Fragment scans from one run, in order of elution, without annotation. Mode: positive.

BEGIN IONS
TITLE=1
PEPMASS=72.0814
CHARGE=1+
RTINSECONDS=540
72.0817 999
55.0553 775
57.0584 263
56.0506 52
END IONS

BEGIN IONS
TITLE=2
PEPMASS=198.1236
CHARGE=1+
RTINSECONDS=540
154.1343 999
95.0612 776
198.1246 425
60.0819 352
175.9859 174
74.0974 169
100.0763 57
155.1384 54
157.9754 49
116.9728 44
131.9958 32
69.0710 30
END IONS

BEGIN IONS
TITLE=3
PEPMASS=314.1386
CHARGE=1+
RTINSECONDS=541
291.1234 999
273.1129 224
192.0552 138
292.1272 104
91.0551 95
210.0653 94
309.1357 93
END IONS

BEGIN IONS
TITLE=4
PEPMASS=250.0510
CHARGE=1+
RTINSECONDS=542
250.0516 999
160.9675 499
98.9850 456
73.0314 24
67.9887 23
END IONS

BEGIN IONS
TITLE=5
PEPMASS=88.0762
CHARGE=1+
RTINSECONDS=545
88.0765 999
72.0817 349
70.0661 313
72.0453 34
71.0694 11
END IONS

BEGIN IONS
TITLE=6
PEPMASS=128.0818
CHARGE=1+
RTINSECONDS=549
128.0824 999
86.0609 625
111.0560 141
69.0344 23
END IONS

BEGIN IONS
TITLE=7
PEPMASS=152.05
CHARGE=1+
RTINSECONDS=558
152.0477 999
59.0742 224
58.0661 156
134.0598 31
END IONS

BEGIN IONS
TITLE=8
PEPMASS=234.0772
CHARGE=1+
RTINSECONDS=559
144.9936 999
234.0780 570
112.0738 283
138.0531 48
END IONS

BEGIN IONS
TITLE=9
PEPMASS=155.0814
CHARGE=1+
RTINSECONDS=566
137.0715 999
95.0612 488
155.0821 479
149.9723 168
131.9622 134
138.0752 49
END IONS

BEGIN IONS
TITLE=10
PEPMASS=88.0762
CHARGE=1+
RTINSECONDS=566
88.0766 999
70.0662 298
72.0818 298
72.0455 47
END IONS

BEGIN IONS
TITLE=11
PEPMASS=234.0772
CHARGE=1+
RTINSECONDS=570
144.9935 999
234.0780 620
112.0740 348
END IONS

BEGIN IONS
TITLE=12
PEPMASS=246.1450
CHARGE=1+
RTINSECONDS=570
228.1349 999
183.1133 519
229.1191 503
118.0870 305
72.0819 106
104.9927 88
83.0615 85
205.0690 84
101.0720 81
211.1079 75
84.0451 66
246.1464 59
212.8438 57
158.0094 52
147.1322 50
END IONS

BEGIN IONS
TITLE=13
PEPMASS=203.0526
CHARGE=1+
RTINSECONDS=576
203.0533 999
101.0177 364
143.0325 220
157.0498 97
133.0500 32
100.0770 23
185.1658 18
153.8589 18
86.0355 18
72.9492 17
58.0812 17
57.9313 16
END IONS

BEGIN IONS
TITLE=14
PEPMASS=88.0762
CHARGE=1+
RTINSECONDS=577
88.0766 999
70.0662 317
72.0818 243
72.0455 48
END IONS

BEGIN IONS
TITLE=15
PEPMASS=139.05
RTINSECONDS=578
121.0403 999
139.0508 393
116.9866 311
98.9762 279
134.9970 239
122.0439 41
93.0456 39
95.0612 34
56.9660 31
END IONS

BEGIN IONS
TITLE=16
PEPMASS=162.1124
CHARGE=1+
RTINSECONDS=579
162.1131 999
102.0922 142
103.0398 121
60.0819 119
90.0559 61
73.0659 35
84.0817 20
55.0554 18
85.0297 15
103.0955 8
END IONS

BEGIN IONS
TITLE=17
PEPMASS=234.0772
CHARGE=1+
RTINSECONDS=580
144.9937 999
234.0779 579
112.0742 355
101.0177 47
END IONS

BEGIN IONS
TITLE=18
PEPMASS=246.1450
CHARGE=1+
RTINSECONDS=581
147.0770 999
72.0818 507
246.1459 279
130.0503 193
229.1193 85
228.1348 47
104.9929 31
END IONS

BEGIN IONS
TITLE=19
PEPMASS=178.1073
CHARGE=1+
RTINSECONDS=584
178.1081 999
132.1025 776
88.0224 125
114.0919 113
88.0765 64
149.0242 39
END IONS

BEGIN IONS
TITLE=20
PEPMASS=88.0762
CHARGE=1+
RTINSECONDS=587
88.0766 999
70.0662 311
72.0818 231
72.0454 36
END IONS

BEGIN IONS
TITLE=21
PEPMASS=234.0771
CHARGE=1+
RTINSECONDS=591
144.9935 999
234.0778 719
112.0740 382
END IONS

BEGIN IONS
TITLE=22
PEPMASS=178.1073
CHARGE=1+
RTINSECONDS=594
178.1082 999
132.1025 773
74.0611 244
88.0224 201
114.0917 117
149.0244 78
160.0974 53
88.0764 52
133.1060 25
END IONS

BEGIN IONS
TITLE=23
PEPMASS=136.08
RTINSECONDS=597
136.0763 999
91.0552 939
119.0499 759
92.0586 31
END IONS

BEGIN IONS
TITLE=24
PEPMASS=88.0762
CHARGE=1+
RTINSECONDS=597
88.0766 999
70.0662 342
72.0818 334
72.0454 49
END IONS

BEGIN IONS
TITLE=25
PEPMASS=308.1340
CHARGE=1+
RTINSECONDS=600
146.0818 999
100.0765 104
128.0709 94
147.0852 54
85.0294 41
END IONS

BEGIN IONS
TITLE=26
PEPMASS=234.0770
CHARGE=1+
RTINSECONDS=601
144.9936 999
234.0778 643
112.0740 357
END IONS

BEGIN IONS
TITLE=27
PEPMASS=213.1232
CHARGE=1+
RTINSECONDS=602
70.0662 999
213.1240 735
116.0713 287
90.0922 92
88.0766 71
72.0818 43
123.0116 36
END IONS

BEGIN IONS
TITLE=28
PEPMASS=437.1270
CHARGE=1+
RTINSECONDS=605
437.1282 999
234.0766 129
182.0821 124
165.0552 20
183.0853 17
64.0334 15
94.9793 14
132.9785 14
55.9652 11
END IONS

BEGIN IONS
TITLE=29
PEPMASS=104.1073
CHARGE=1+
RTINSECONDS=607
104.1078 999
58.0663 209
60.0819 160
70.0663 42
88.0765 39
END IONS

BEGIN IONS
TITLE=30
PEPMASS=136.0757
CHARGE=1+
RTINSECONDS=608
136.0762 999
91.0551 922
119.0498 665
92.0584 53
118.0658 51
120.0530 41
END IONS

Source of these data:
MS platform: Q Exactive
Preparation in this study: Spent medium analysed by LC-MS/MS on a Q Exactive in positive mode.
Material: spent medium
Treatment: no bacteria (control)
Run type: medium control
Method: Q Exactive, positive mode, LC-MS/MS
Title: Avena isolates exudates uptake
Keywords: Avena, isolates, exudates, uptake
Accession: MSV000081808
